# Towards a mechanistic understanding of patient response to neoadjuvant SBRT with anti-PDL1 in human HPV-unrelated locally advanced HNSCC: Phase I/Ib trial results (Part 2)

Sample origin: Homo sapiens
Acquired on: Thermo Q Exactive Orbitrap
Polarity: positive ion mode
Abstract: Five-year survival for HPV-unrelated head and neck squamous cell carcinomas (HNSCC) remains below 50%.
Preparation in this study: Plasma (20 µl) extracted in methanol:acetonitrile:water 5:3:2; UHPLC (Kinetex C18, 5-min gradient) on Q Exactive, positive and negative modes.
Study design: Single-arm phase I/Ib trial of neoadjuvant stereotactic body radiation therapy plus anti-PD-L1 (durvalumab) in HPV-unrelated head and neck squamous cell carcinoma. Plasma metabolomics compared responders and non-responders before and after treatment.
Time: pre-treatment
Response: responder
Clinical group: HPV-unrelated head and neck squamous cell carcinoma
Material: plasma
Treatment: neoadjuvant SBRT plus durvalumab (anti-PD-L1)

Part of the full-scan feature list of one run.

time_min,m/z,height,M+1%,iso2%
1.47,144.138,9.2e4,-,-
1.47,143.118,9.1e4,-,-
1.47,148.097,7.9e4,-,-
1.47,103.095,7.2e4,-,-
1.47,131.930,6.7e4,-,-
1.47,199.001,6.7e4,-,-
1.47,127.972,6.2e4,-,-
1.47,138.986,5.9e4,-,-
1.47,127.123,4.0e4,-,-
1.47,250.941,3.7e4,-,-
1.47,101.096,3.2e4,-,-
1.47,146.081,3.1e4,-,-
1.47,169.997,2.6e4,-,-
1.47,126.055,2.6e4,-,-
1.47,195.962,2.6e4,-,-
1.47,192.967,2.6e4,-,-
1.47,122.096,2.4e4,-,-
1.47,153.033,2.3e4,-,-
1.47,311.895,2.2e4,-,-
1.48,130.966,1.3e5,-,-
1.48,193.965,8.0e4,-,-
1.48,209.092,6.1e4,-,-
1.48,325.220,3.1e4,-,-
1.48,119.014,3.0e4,-,-
1.48,486.960,3.0e4,-,-
1.48,170.961,3.0e4,-,-
1.48,139.112,2.9e4,-,-
1.48,187.931,2.5e4,-,-
1.48,85.028,2.4e4,-,-
1.48,208.039,2.3e4,-,-
1.48,174.112,2.7e4,-,-
1.49,81.017,2.8e4,-,-
1.49,305.919,2.6e4,-,-
1.50,86.096,2.5e5,-,-
1.50,162.149,6.2e4,-,-
1.51,103.054,3.7e4,-,-
1.51,69.994,2.0e4,-,-
1.51,101.079,6.6e4,-,-
1.51,115.954,4.9e4,-,-
1.51,131.049,3.0e4,-,-
